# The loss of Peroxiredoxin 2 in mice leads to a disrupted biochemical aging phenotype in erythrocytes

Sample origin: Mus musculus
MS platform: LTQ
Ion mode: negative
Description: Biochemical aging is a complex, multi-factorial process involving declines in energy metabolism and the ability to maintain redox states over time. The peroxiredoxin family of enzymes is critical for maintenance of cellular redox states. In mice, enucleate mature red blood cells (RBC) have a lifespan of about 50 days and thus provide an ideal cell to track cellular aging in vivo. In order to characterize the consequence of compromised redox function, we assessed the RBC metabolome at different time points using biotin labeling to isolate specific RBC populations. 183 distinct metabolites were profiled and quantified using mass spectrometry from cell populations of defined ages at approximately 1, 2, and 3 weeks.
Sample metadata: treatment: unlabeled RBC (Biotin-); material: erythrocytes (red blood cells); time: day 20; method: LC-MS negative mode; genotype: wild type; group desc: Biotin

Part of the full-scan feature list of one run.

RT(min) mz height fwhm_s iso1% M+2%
5.51 597.7 1.2e4 5 - -
5.51 454.5 9.4e3 3 - -
5.51 235.3 8.1e3 2 - -
5.51 637.8 5.9e3 3 - -
5.51 495.4 5.5e3 14 - -
5.51 688.5 5.5e3 10 - -
5.51 692.2 5.0e3 5 - -
5.51 588.6 4.0e3 3 - -
5.51 470.1 3.1e3 5 - -
5.51 419.4 1.2e4 4 - -
5.51 819.6 8.8e3 4 - -
5.51 438.6 8.0e3 5 - -
5.51 244.2 7.5e3 3 - -
5.51 296.3 5.5e3 3 - -
5.51 610.7 5.4e3 8 - -
5.51 628.3 5.2e3 3 - -
5.51 695.5 3.6e3 4 - -
5.51 618.1 2.5e3 2 - -
5.52 463.4 9.6e3 5 - -
5.52 507.3 9.3e3 7 - -
5.52 245.3 6.3e3 3 - -
5.52 414.2 6.2e3 3 - -
5.52 579.9 5.9e3 4 - -
5.52 465.7 5.4e3 3 - -
5.52 505.0 4.7e3 2 - -
5.52 886.8 4.5e3 3 - -
5.52 633.2 4.3e3 2 - -
5.52 859.1 3.7e3 5 - -
5.52 266.4 2.7e3 4 - -
5.52 684.7 2.5e3 3 - -
5.52 681.5 2.2e3 3 - -
5.52 892.6 1.7e3 3 - -
5.52 847.0 1.2e4 3 - -
5.52 722.7 1.1e4 5 45 -
5.52 882.0 9.6e3 5 - -
5.52 412.6 9.1e3 3 - -
5.52 429.2 8.1e3 2 - -
5.52 132.2 7.7e3 28 - -
5.52 627.2 7.3e3 1 - -
5.52 494.8 6.9e3 4 - -
5.52 817.8 6.7e3 5 - -
5.52 289.3 4.9e3 6 - -
5.52 707.6 4.4e3 3 - -
5.52 674.4 4.1e3 3 - -
5.52 499.4 4.0e3 3 - -
5.52 733.4 3.3e3 3 - -
5.53 563.4 1.1e4 3 - -
5.53 328.2 1.0e4 3 - -
5.53 338.6 7.6e3 3 - -
5.53 720.6 6.9e3 7 - -
5.53 521.7 6.1e3 5 - -
5.53 520.6 6.1e3 3 - -
5.53 812.4 5.6e3 5 - -
5.53 272.4 5.5e3 4 - -
5.53 479.8 5.2e3 3 - -
5.53 580.5 4.8e3 2 - -
5.53 496.3 4.3e3 5 - -
5.53 512.5 4.0e3 4 - -
5.53 288.5 3.6e3 3 - -
5.53 737.3 3.5e3 3 - -
5.53 566.5 3.0e3 2 - -
5.54 360.3 1.1e4 2 - -
5.54 374.4 9.0e3 13 - -
5.54 555.7 7.9e3 3 - -
5.54 849.2 4.5e3 4 - -
5.54 680.7 3.0e3 3 - -
5.54 710.2 2.6e3 7 - -
5.54 224.2 2.3e3 4 - -
5.54 535.3 9.6e3 4 - -
5.54 622.2 4.9e3 1 - -
5.54 583.8 4.6e3 3 - -
5.54 581.4 4.4e3 3 - -
5.54 370.7 4.0e3 3 - -
5.54 465.2 3.8e3 3 - -
5.54 494.4 2.7e3 4 - -
5.54 730.7 2.5e3 2 - -
5.55 771.8 9.8e3 6 58 -
5.55 365.4 9.4e3 1 - -
5.55 348.4 8.4e3 2 - -
5.55 395.3 8.0e3 4 - -
5.55 845.3 5.9e3 4 - -
5.55 342.4 5.6e3 6 - -
5.55 456.8 5.3e3 2 - -
5.55 721.8 5.1e3 4 - -
5.55 578.9 4.0e3 3 - -
5.55 508.0 3.1e3 2 - -
5.55 327.2 1.0e4 2 - -
5.55 538.6 9.1e3 7 49 -
5.55 879.1 4.2e3 2 - -
5.55 421.5 4.1e3 5 - -
5.55 203.2 4.0e3 5 - -
5.55 596.4 3.8e3 2 - -
5.55 778.5 3.8e3 4 - -
5.55 452.4 3.7e3 3 - -
5.55 290.3 3.4e3 3 - -
5.55 437.2 3.3e3 2 - -
5.55 656.7 3.1e3 4 - -
5.55 838.3 3.0e3 3 - -
5.55 694.8 2.8e3 3 - -
5.56 518.6 1.3e4 5 - -
5.56 459.4 1.2e4 7 - -
5.56 328.7 1.1e4 2 - -
5.56 719.5 1.0e4 4 - -
5.56 111.4 9.7e3 2 - -
5.56 372.3 9.4e3 5 - -
5.56 456.2 7.3e3 2 - -
5.56 660.6 7.1e3 5 - -
5.56 556.6 5.8e3 7 - -
5.56 181.2 5.7e3 4 - -
5.56 861.6 5.5e3 3 73 -
5.56 384.4 4.0e3 4 - -
5.56 511.5 2.4e3 4 - -
5.57 506.4 1.0e4 10 - -
5.57 425.5 8.0e3 2 - -
5.57 653.7 6.4e3 2 - -
5.57 358.4 5.3e3 3 - -
5.57 622.7 4.4e3 2 - -
5.57 376.4 4.2e3 7 - -
5.57 408.7 4.0e3 2 - -
5.57 368.3 3.1e3 6 - -
5.57 821.2 1.2e4 4 57 -
5.57 649.7 9.9e3 5 - -
5.57 208.2 9.4e3 3 - -
5.57 99.2 8.4e3 7 - -
5.57 296.4 7.2e3 3 - -
5.57 324.3 6.7e3 3 - -
5.57 738.5 4.4e3 6 - -
5.57 612.4 3.7e3 4 - -
5.57 768.5 3.5e3 4 - -
5.57 924.9 2.3e3 3 - -
5.58 377.6 9.6e3 2 - -
5.58 773.8 9.2e3 3 - -
5.58 464.4 7.5e3 6 - -
5.58 654.3 7.0e3 2 - -
5.58 886.1 6.3e3 3 - -
5.58 418.5 5.7e3 6 - -
5.58 479.3 5.6e3 7 - -
5.58 480.4 5.2e3 4 - -
5.58 451.4 4.8e3 4 - -
5.58 142.3 4.5e3 4 - -
5.58 640.0 3.7e3 2 - -
5.59 846.0 1.1e4 4 77 -
5.59 439.3 7.9e3 4 - -
5.59 860.6 7.5e3 7 - -
5.59 369.4 6.1e3 4 - -
5.59 356.3 4.4e3 3 - -
5.59 522.5 4.2e3 4 - -
5.59 827.4 3.8e3 4 - -
5.59 510.5 3.3e3 3 - -
5.59 693.8 2.6e3 5 - -
5.59 375.4 9.5e3 3 - -
5.59 450.5 7.1e3 2 - -
5.59 519.5 5.7e3 2 - -
5.59 652.7 5.2e3 2 - -
5.59 327.5 4.4e3 4 - -
5.59 594.4 4.2e3 2 - -
5.59 294.2 3.9e3 3 - -
5.59 258.4 3.1e3 2 - -
5.59 902.7 2.9e3 3 - -
5.59 427.9 2.8e3 2 - -
5.60 441.4 1.0e4 2 - -
5.60 357.4 1.0e4 3 - -
5.60 791.6 1.0e4 8 - -
5.60 420.7 8.1e3 4 - -
5.60 881.7 6.9e3 7 - -
5.60 555.8 6.3e3 5 - -
5.60 438.6 5.0e3 4 - -
5.60 118.1 3.1e3 4 - -
5.61 773.4 1.1e4 7 - -
5.61 329.5 1.0e4 2 - -
5.61 877.7 1.0e4 3 - -
5.61 152.2 9.1e3 18 - -
5.61 477.3 8.9e3 2 - -
5.61 108.0 8.7e3 1 - -
5.61 599.4 7.6e3 4 - -
5.61 627.9 6.7e3 4 - -
5.61 814.6 5.9e3 8 - -
5.61 382.2 1.1e4 2 - -
5.61 661.8 1.1e4 2 46 -
5.61 162.2 9.8e3 4 - -
5.61 387.5 7.4e3 8 - -
5.61 453.4 6.9e3 4 - -
5.61 210.1 4.3e3 7 - -
5.62 766.6 1.3e4 2 - -
5.62 659.2 1.2e4 3 - -
5.62 750.5 1.2e4 3 - -
5.62 903.8 1.1e4 2 - -
5.62 443.4 1.1e4 3 - -
5.62 209.1 9.6e3 3 - -
5.62 741.4 8.5e3 1 - -
5.62 534.7 7.9e3 6 - -
5.62 191.4 7.6e3 4 - -
5.62 775.6 6.6e3 3 - -
5.62 576.3 6.2e3 2 - -
5.62 429.9 5.8e3 3 - -
5.62 139.2 5.4e3 7 - -
5.62 498.3 4.5e3 6 - -
5.62 100.2 4.3e3 2 - -
5.63 621.7 9.5e3 6 - -
5.63 511.0 9.1e3 3 - -
